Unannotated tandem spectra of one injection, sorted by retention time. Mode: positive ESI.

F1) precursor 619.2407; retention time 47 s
558.0180 (2791) 541.2759 (970) 541.2263 (2013) 541.0092 (1510) 540.2267 (999) 540.0065 (10000) 523.2606 (2142) 520.0024 (726) 513.2782 (805) 505.2531 (812) 495.2716 (1014) 477.9830 (2947) 475.9909 (1237) 463.2118 (2351) 462.2076 (870) 455.9868 (1215) 446.2072 (1884) 445.1994 (5293) 444.1920 (3811) 432.2780 (776) 431.2790 (4861) 428.1916 (1488) 427.1901 (4846) 426.1857 (1525) 415.9688 (1460) 413.9746 (1445) 410.1851 (1525) 409.1800 (7676) 407.1747 (1093) 355.2653 (1538) 337.1593 (870) 331.9519 (748) 319.1431 (2776) 305.1709 (1057) 289.9438 (856) 211.1412 (776).

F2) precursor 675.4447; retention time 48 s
623.3798 (306) 465.2534 (269) 449.2833 (974) 448.2503 (276) 433.2829 (657) 432.2811 (2595) 431.2776 (10000) 373.2712 (1147) 357.2750 (538) 356.2692 (974) 355.2637 (4719) 320.2459 (279) 319.1440 (419) 283.1917 (790) 281.2014 (279) 273.1836 (269) 269.1718 (327) 268.1595 (453) 267.1557 (3108) 265.1808 (626) 251.2033 (1113) 249.1820 (511) 247.1721 (535) 245.1521 (300) 213.1633 (306) 161.1317 (279).

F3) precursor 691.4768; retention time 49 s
655.4425 (578) 483.2601 (1210) 466.2522 (1429) 465.2519 (4329) 449.2527 (798) 447.2473 (1895) 437.2049 (572) 432.2810 (1516) 431.2744 (4939) 426.3183 (705) 409.1809 (578) 384.2108 (545) 374.2768 (545) 373.2708 (1775) 357.2765 (1702) 356.2683 (2288) 355.2637 (8291) 301.1615 (811) 284.1923 (1802) 283.1913 (10000) 283.1486 (518) 283.1167 (625) 281.2124 (539) 281.1739 (1915) 279.1548 (532) 269.2144 (578) 267.1957 (1356) 266.1803 (1124) 265.1779 (3311) 247.1645 (598) 229.1554 (572) 219.1773 (991) 191.1762 (612).

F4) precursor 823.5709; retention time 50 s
788.5173 (202) 769.5049 (210) 753.5034 (239) 752.5012 (251) 450.2911 (237) 449.2883 (571) 447.2388 (263) 433.2845 (294) 432.2808 (3135) 431.2766 (10000) 413.2669 (384) 392.2870 (237) 376.2840 (465) 375.2776 (1567) 374.2767 (2805) 373.2737 (2507) 358.2755 (671) 357.2698 (4209) 356.2680 (6484) 355.2626 (5771) 339.2598 (229) 337.2572 (212) 319.2514 (255) 245.1530 (210) 213.1627 (335).

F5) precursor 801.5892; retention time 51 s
391.2841 (249) 375.2799 (221) 374.2772 (1321) 373.2742 (4316) 358.2839 (333) 357.2776 (1373) 356.2670 (2747) 355.2635 (10000) 337.2515 (447) 245.1537 (265).

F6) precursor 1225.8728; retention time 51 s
819.5928 (389) 818.5891 (1143) 817.5834 (2404) 800.5776 (391) 799.5735 (703) 781.5623 (216) 392.2920 (214) 391.2845 (679) 375.2805 (327) 374.2776 (2561) 373.2737 (10000) 357.2691 (238) 356.2672 (1478) 355.2629 (5444).

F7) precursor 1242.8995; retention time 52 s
840.5612 (202) 839.5646 (697) 835.6136 (366) 834.6104 (682) 819.5895 (812) 818.5876 (2500) 817.5837 (4712) 800.5734 (429) 799.5703 (673) 432.2799 (330) 431.2769 (1860) 428.3275 (460) 427.3262 (2432) 426.3218 (10000) 392.2887 (270) 391.2851 (1394) 375.2801 (336) 374.2763 (2407) 373.2738 (9688) 356.2666 (1040) 355.2629 (4016).

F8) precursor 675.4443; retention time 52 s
495.2562 (309) 483.2556 (219) 465.2534 (629) 450.2891 (403) 449.2904 (829) 433.2855 (403) 432.2792 (2812) 431.2773 (10000) 383.1992 (278) 374.2750 (239) 373.2739 (889) 357.2746 (224) 356.2651 (923) 355.2639 (4829) 338.2570 (221) 337.2505 (1149) 319.2398 (268) 319.1462 (343) 305.1592 (309) 269.1729 (616) 268.1570 (580) 267.1955 (416) 267.1560 (4685) 267.1077 (216) 265.1413 (325) 261.1828 (239) 252.1958 (385) 251.1994 (1176) 249.1841 (640) 247.1704 (255) 240.2339 (200) 167.0829 (239) 161.1327 (234) 153.0935 (203).

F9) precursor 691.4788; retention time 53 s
483.2665 (2042) 466.2516 (1078) 465.2541 (3794) 447.2506 (1996) 433.2839 (406) 432.2807 (938) 431.2784 (3767) 374.2787 (1031) 373.2726 (2371) 357.2712 (396) 356.2653 (2256) 355.2616 (8027) 337.2486 (485) 284.1933 (2032) 283.1908 (10000) 282.1766 (459) 281.1716 (964) 281.1401 (521) 267.1915 (719) 266.1832 (1016) 265.1788 (3169) 263.1651 (490) 247.1671 (401) 237.1823 (724) 219.1713 (459) 191.1784 (599) 161.1308 (396).

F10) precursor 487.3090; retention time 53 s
374.2777 (305) 373.2738 (1085) 357.2704 (356) 356.2667 (2966) 355.2632 (10000) 337.2529 (549) 319.2420 (328) 273.1836 (257) 261.1851 (337) 259.1688 (228) 255.2101 (214) 254.2028 (240) 247.1688 (305) 245.1529 (660) 241.1958 (205) 227.1784 (375) 227.1417 (241) 213.1630 (726) 199.1469 (337) 161.1313 (210) 159.1157 (408) 147.1165 (262) 145.1002 (313).

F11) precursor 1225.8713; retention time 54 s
819.5908 (413) 818.5862 (1365) 817.5835 (2551) 800.5762 (373) 799.5724 (721) 781.5609 (260) 391.2842 (781) 375.2811 (366) 374.2768 (2625) 373.2735 (10000) 356.2667 (1489) 355.2631 (5737).

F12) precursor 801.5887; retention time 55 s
374.2778 (1229) 373.2739 (4646) 358.2775 (359) 357.2778 (1448) 356.2667 (2749) 355.2630 (10000) 337.2515 (618) 245.1533 (278).

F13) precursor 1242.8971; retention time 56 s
840.5622 (204) 839.5648 (865) 835.6122 (306) 834.6086 (669) 819.5877 (779) 818.5869 (2517) 817.5822 (4973) 800.5797 (406) 799.5717 (813) 449.2842 (207) 432.2799 (371) 431.2763 (2017) 428.3271 (441) 427.3245 (2563) 426.3216 (10000) 392.2873 (358) 391.2839 (1560) 375.2806 (465) 374.2774 (2500) 373.2737 (9468) 356.2658 (1279) 355.2625 (4287).

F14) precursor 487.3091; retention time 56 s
374.2774 (291) 373.2741 (1090) 357.2696 (375) 356.2667 (2812) 355.2634 (10000) 337.2525 (571) 319.2424 (306) 273.1850 (228) 261.1838 (325) 259.1682 (259) 254.2031 (227) 247.1684 (349) 245.1531 (680) 241.1953 (238) 227.1785 (329) 227.1426 (213) 213.1632 (673) 199.1474 (364) 185.1317 (213) 161.1312 (232) 159.1165 (443) 147.1161 (249) 145.1002 (293).

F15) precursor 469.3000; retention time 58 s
466.2517 (701) 465.2435 (1042) 448.2456 (349) 447.2414 (919) 411.2204 (470) 374.2757 (354) 373.2754 (870) 357.2780 (1880) 356.2668 (3809) 355.2630 (10000) 337.2461 (435) 329.1965 (266) 319.2433 (327) 313.1470 (290) 273.1806 (290) 261.1860 (540) 254.2030 (397) 245.1530 (908) 233.1576 (258) 227.1423 (287) 221.1541 (368) 215.1813 (392) 213.1632 (709) 211.1449 (443) 201.1651 (341) 199.1460 (271) 189.1617 (306) 185.1333 (346) 183.1158 (279) 175.1482 (558) 171.1147 (266) 161.1309 (486) 159.1145 (626) 149.1342 (301) 147.1146 (655) 145.1000 (505).

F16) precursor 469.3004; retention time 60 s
465.2555 (880) 447.2398 (1017) 431.2796 (685) 429.2294 (332) 374.2711 (338) 373.2756 (641) 357.2768 (2040) 356.2690 (2773) 355.2615 (10000) 337.2528 (429) 331.1805 (322) 330.2048 (327) 329.1955 (417) 313.1480 (342) 311.1880 (317) 273.1831 (371) 261.1846 (470) 259.1703 (435) 255.2109 (294) 247.1713 (376) 245.1522 (570) 241.1971 (284) 227.1786 (274) 221.1525 (348) 215.1798 (302) 213.1631 (787) 207.1388 (404) 199.1475 (455) 189.1674 (309) 185.1302 (406) 175.1472 (465) 161.1304 (596) 159.1155 (877) 149.1328 (404) 147.1142 (309) 145.1017 (422).

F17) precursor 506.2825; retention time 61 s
483.2632 (1284) 466.2596 (1152) 465.2531 (2922) 449.2556 (471) 448.2434 (721) 447.2430 (3220) 432.2773 (2026) 431.2772 (10000) 429.2359 (778) 356.2688 (1587) 355.2631 (4851) 245.1541 (629) 209.0771 (389).

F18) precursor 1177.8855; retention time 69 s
785.5895 (233) 376.2901 (230) 375.2897 (1028) 359.2835 (368) 358.2821 (2433) 357.2785 (10000) 339.2698 (322).

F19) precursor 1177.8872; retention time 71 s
376.2937 (334) 375.2888 (1056) 359.2855 (404) 358.2817 (2742) 357.2784 (10000) 339.2672 (233).

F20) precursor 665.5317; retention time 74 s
589.3408 (320) 509.2659 (481) 449.2558 (981) 429.2076 (305) 385.2079 (360) 384.2089 (2245) 383.2044 (10000) 381.2619 (801) 358.2813 (1205) 358.1584 (441) 357.2769 (4753) 355.2635 (478) 351.1769 (364) 341.1735 (323) 339.2725 (415) 339.1581 (400) 331.1815 (540) 321.1276 (646) 306.1766 (331) 303.1139 (702) 287.1380 (316) 283.1934 (309) 275.2000 (562) 270.1390 (514) 269.1353 (1616) 261.1825 (371) 255.2304 (437) 252.2053 (848) 252.1281 (422) 251.1238 (566) 237.2221 (514) 237.1830 (323) 219.2101 (404) 207.1397 (386) 181.1209 (452) 149.1311 (422).

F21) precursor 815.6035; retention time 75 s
589.3484 (417) 561.3469 (341) 561.3038 (314) 547.3347 (303) 545.3136 (368) 437.1819 (345) 427.2579 (1616) 426.2520 (440) 425.2683 (502) 423.2741 (1118) 421.2956 (303) 421.2498 (689) 409.2957 (682) 407.2786 (414) 405.3065 (303) 405.2521 (356) 395.2394 (341) 391.2805 (2390) 389.2706 (333) 388.2918 (1704) 387.2878 (5376) 383.2013 (536) 373.2751 (992) 371.2548 (624) 370.2803 (3059) 369.2784 (10000) 357.2789 (800) 355.2651 (475) 351.2898 (356) 349.2765 (452) 337.2510 (2206) 334.2818 (651) 333.2769 (1624) 331.2544 (295) 245.1750 (398) 161.1333 (440).

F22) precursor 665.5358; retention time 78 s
509.2591 (254) 449.2551 (889) 397.2520 (309) 385.2118 (207) 384.2084 (2065) 383.2030 (10000) 381.2221 (298) 380.2464 (298) 375.1808 (228) 365.2292 (225) 359.2786 (340) 358.2812 (1569) 357.2784 (5483) 357.1484 (243) 343.1797 (288) 337.2463 (264) 321.1224 (460) 311.1512 (214) 305.1781 (207) 289.1268 (269) 269.1357 (2036) 255.2406 (238) 252.2043 (285) 251.1253 (539) 237.2190 (481) 219.2117 (659) 215.1790 (374) 189.1693 (222) 175.1518 (212) 167.1470 (293) 165.0351 (282) 161.1325 (228) 155.0669 (290) 149.1304 (217).

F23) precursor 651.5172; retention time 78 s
575.3587 (571) 494.2890 (838) 493.2802 (2327) 435.2832 (848) 434.2781 (934) 433.2784 (2546) 401.2039 (486) 385.2051 (464) 384.2077 (1633) 383.2015 (8545) 367.2512 (806) 365.1897 (518) 358.2815 (2380) 357.2776 (10000) 355.2596 (1019) 344.1801 (720) 343.1695 (699) 329.1731 (502) 325.1657 (864) 307.1530 (432) 305.1703 (1287) 287.1294 (720) 275.2011 (651) 269.1319 (1388) 263.1616 (646) 259.1886 (438) 258.2409 (635) 251.1217 (491) 241.2174 (534) 223.2041 (822) 221.1527 (432) 215.1815 (565) 205.1968 (1014) 181.1192 (438) 175.1477 (720) 149.1303 (587).

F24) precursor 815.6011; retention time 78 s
589.3510 (321) 547.3286 (276) 428.2612 (411) 427.2576 (1112) 424.2727 (321) 423.2732 (1067) 422.3094 (270) 422.2577 (327) 421.2452 (498) 409.2915 (249) 405.2994 (372) 403.2417 (228) 391.2849 (2035) 389.2955 (267) 388.2923 (1409) 387.2894 (4285) 383.2058 (525) 373.2737 (417) 371.2538 (591) 370.2805 (2449) 369.2767 (10000) 358.2834 (615) 357.2785 (1412) 355.2591 (927) 343.1783 (309) 337.2503 (983) 334.2869 (456) 333.2792 (828) 319.2453 (845) 315.2306 (270) 305.2857 (252) 245.1740 (339) 213.1610 (303) 175.1496 (423) 159.1131 (300) 145.0989 (294).

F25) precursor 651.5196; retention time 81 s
575.3682 (566) 495.2825 (515) 494.2834 (1484) 493.2837 (2112) 475.2792 (549) 434.2793 (812) 433.2794 (1261) 384.2097 (801) 383.2026 (9507) 381.2289 (504) 369.2285 (544) 367.2417 (627) 359.2914 (902) 358.2832 (4297) 357.2792 (10000) 343.1804 (549) 339.2635 (958) 337.2437 (482) 325.1976 (745) 325.1655 (717) 306.1771 (594) 305.1705 (1681) 287.1318 (544) 269.1353 (1876) 261.1878 (499) 258.2238 (611) 251.1259 (661) 241.2159 (1093) 223.2032 (1428) 205.1939 (706) 195.1360 (588) 189.1590 (538) 175.1434 (521) 161.1313 (667) 149.1317 (723) 147.1146 (650).

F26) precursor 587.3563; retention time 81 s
467.2739 (240) 450.2630 (296) 449.2558 (1138) 431.2460 (445) 357.1553 (320) 341.1813 (421) 341.1389 (331) 339.1375 (216) 323.1690 (356) 321.2497 (401) 307.1827 (409) 306.1743 (2163) 305.1721 (10000).

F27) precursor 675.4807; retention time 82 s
449.2556 (336) 425.2619 (607) 410.2840 (323) 409.2895 (424) 397.2596 (408) 395.2426 (404) 392.2884 (380) 391.2782 (756) 389.2617 (404) 383.2061 (987) 379.2446 (307) 359.1792 (404) 357.2778 (1241) 355.2584 (360) 351.1526 (388) 343.1744 (332) 305.1709 (704) 285.1878 (316) 284.1908 (1722) 283.1904 (10000) 282.1776 (441) 281.2053 (752) 273.0743 (352) 267.1930 (873) 266.1856 (849) 265.1802 (5020) 252.2001 (344) 251.1994 (384) 251.1244 (352) 249.1858 (417) 237.1859 (692) 221.1905 (311) 219.1738 (1282) 175.1487 (530) 163.1103 (372) 161.1297 (356).

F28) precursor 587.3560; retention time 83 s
509.2602 (233) 467.2703 (220) 450.2632 (495) 449.2546 (1093) 431.2436 (465) 357.1638 (231) 355.2585 (253) 341.1811 (351) 341.1384 (347) 339.1405 (212) 329.1841 (295) 323.1744 (203) 307.1807 (607) 306.1725 (1865) 305.1725 (10000) 303.1537 (234) 197.1270 (201).

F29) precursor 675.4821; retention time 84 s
409.2813 (532) 407.2779 (396) 405.2611 (485) 405.1856 (402) 393.2193 (352) 391.2781 (991) 389.2684 (386) 383.2055 (585) 371.2099 (293) 357.2834 (1283) 355.2582 (336) 345.1775 (253) 341.1552 (303) 337.2411 (279) 327.0720 (346) 307.1875 (518) 306.1749 (263) 305.1700 (588) 285.2052 (273) 284.1950 (2496) 283.1903 (10000) 281.2097 (1197) 266.1836 (1130) 265.1781 (3977) 251.2007 (349) 249.1828 (352) 247.1680 (638) 237.1829 (572) 221.1881 (276) 219.1752 (382) 209.1877 (442) 203.1802 (263) 201.1662 (332) 191.1756 (406) 177.1633 (399) 149.1324 (312).

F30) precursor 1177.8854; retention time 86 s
376.2917 (293) 375.2893 (1101) 359.2838 (354) 358.2819 (2822) 357.2786 (10000) 339.2684 (311).

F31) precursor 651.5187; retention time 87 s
575.3582 (714) 495.2902 (668) 494.2923 (388) 493.2799 (1497) 434.2868 (392) 433.2779 (1190) 401.1971 (476) 385.2125 (495) 384.2045 (1727) 383.2036 (10000) 371.1939 (445) 369.2320 (518) 367.2433 (1021) 359.2781 (549) 358.2863 (2314) 357.2787 (8872) 355.2653 (418) 345.1636 (468) 343.1727 (541) 339.2657 (407) 337.2447 (560) 325.1934 (1124) 305.1695 (986) 289.1297 (388) 287.1319 (714) 276.2042 (503) 269.1326 (1719) 263.1638 (671) 251.1222 (626) 241.2143 (495) 223.2047 (783) 221.1545 (395) 205.1926 (944) 201.1637 (410) 161.1287 (457) 147.1169 (368).

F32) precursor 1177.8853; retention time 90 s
376.2926 (276) 375.2886 (1023) 359.2849 (355) 358.2815 (2477) 357.2784 (10000) 339.2678 (287).

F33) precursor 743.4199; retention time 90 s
465.2505 (216) 461.2396 (342) 459.2733 (452) 423.2302 (307) 385.2054 (526) 384.2064 (2517) 383.2043 (10000) 358.2824 (209) 357.2812 (813) 351.1817 (599) 337.2471 (232) 335.2868 (373) 333.2767 (477) 333.2179 (257) 325.1959 (255) 315.2664 (245) 305.1702 (448) 280.2360 (421) 279.2311 (2065) 269.1348 (1099) 268.2273 (224) 251.1240 (620).

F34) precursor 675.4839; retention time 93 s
395.2111 (238) 391.2798 (669) 391.2037 (205) 383.2035 (617) 357.2794 (698) 355.2627 (227) 306.1720 (224) 305.1703 (400) 285.1986 (302) 284.1932 (1547) 283.1892 (10000) 281.2096 (702) 267.1943 (300) 266.1841 (731) 265.1792 (3535) 251.2005 (250) 247.1661 (518) 237.1853 (824) 219.1735 (950) 191.1785 (479) 181.1214 (324) 177.1635 (300) 167.1060 (281) 149.0939 (390).

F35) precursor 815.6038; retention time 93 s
589.3338 (207) 427.2592 (815) 425.2909 (353) 423.2679 (204) 421.2566 (320) 413.2689 (247) 409.2929 (378) 392.2842 (242) 391.2819 (1158) 388.2928 (1151) 387.2889 (4243) 383.1997 (224) 371.2845 (517) 371.2504 (296) 370.2809 (2256) 369.2779 (10000) 358.2800 (374) 357.2801 (847) 357.1524 (247) 356.2686 (275) 355.2635 (609) 349.2766 (323) 337.2520 (672) 333.2799 (652) 319.2441 (360) 259.1714 (257) 227.1423 (248) 159.1150 (249).

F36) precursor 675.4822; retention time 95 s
393.2207 (267) 392.2827 (204) 391.2811 (735) 358.2823 (301) 357.2784 (604) 355.2617 (215) 305.1701 (573) 285.1967 (235) 284.1942 (1964) 283.1895 (10000) 281.2063 (289) 281.1764 (242) 266.1820 (702) 265.1793 (5347) 247.1680 (349) 237.1841 (787) 219.1740 (767) 201.1642 (216) 191.1778 (651) 153.0916 (259) 149.0952 (276).

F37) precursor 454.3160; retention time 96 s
401.2724 (1221) 393.2250 (1448) 375.2206 (562) 373.2787 (754) 358.2894 (1015) 357.2769 (2566) 356.2665 (3696) 355.2631 (10000) 337.2563 (1077) 333.1910 (1920) 332.2320 (604) 331.2294 (1180) 316.1876 (659) 315.1855 (2983) 297.1725 (1700) 261.1850 (714) 247.1668 (912) 245.1560 (953) 215.1797 (597) 213.1635 (604) 190.1636 (659) 175.1467 (1022) 171.1183 (576) 161.1295 (974) 159.1152 (555) 149.1372 (714) 145.0983 (741).

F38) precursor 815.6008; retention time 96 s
547.3332 (208) 427.2587 (1520) 425.2823 (466) 424.2763 (208) 423.2661 (447) 421.2556 (424) 413.2645 (266) 409.2929 (500) 407.2779 (230) 405.3011 (329) 395.2360 (265) 392.2909 (225) 391.2802 (1120) 388.2906 (1376) 387.2895 (5376) 373.2713 (423) 371.2760 (412) 370.2805 (2944) 369.2790 (10000) 358.2825 (354) 357.2782 (1031) 356.2626 (222) 355.2651 (389) 338.2570 (250) 337.2538 (1385) 333.2791 (720) 319.2426 (338) 227.1421 (232) 161.1331 (215).

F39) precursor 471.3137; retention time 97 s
393.2261 (388) 358.2825 (2168) 357.2789 (10000) 356.2704 (837) 355.2692 (649) 339.2684 (643) 331.1850 (318) 321.2593 (474) 289.2172 (347) 275.2010 (1086) 257.2244 (668) 249.1810 (373) 247.1701 (717) 243.2115 (506) 235.1698 (322) 229.1940 (443) 215.1811 (898) 215.0232 (401) 209.1536 (306) 207.1338 (484) 203.1758 (411) 201.1625 (557) 197.0091 (347) 195.1369 (1155) 193.1245 (646) 189.1626 (341) 181.1220 (589) 175.1467 (790) 167.1053 (318) 163.1454 (1127) 161.1319 (958) 153.0895 (299) 151.1118 (395) 150.1342 (560) 149.1303 (1229) 147.1151 (825).

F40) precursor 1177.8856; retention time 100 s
376.2936 (337) 375.2894 (1102) 359.2849 (343) 358.2821 (2681) 357.2785 (10000) 339.2677 (329).

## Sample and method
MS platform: maXis
Preparation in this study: Chemically synthesized acyl ester mixtures; LC-MS/MS on Bruker maXis HD Q-ToF, Kinetex polar C18 column, water/acetonitrile with 0.1% formic acid gradient, positive mode.
This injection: method: LC-MS/MS, maXis Q-ToF, positive mode; material: synthetic acyl ester mixture with fatty acid C22:2; run type: standard
Dataset: Synthetic mixtures of acyl esters
Accession: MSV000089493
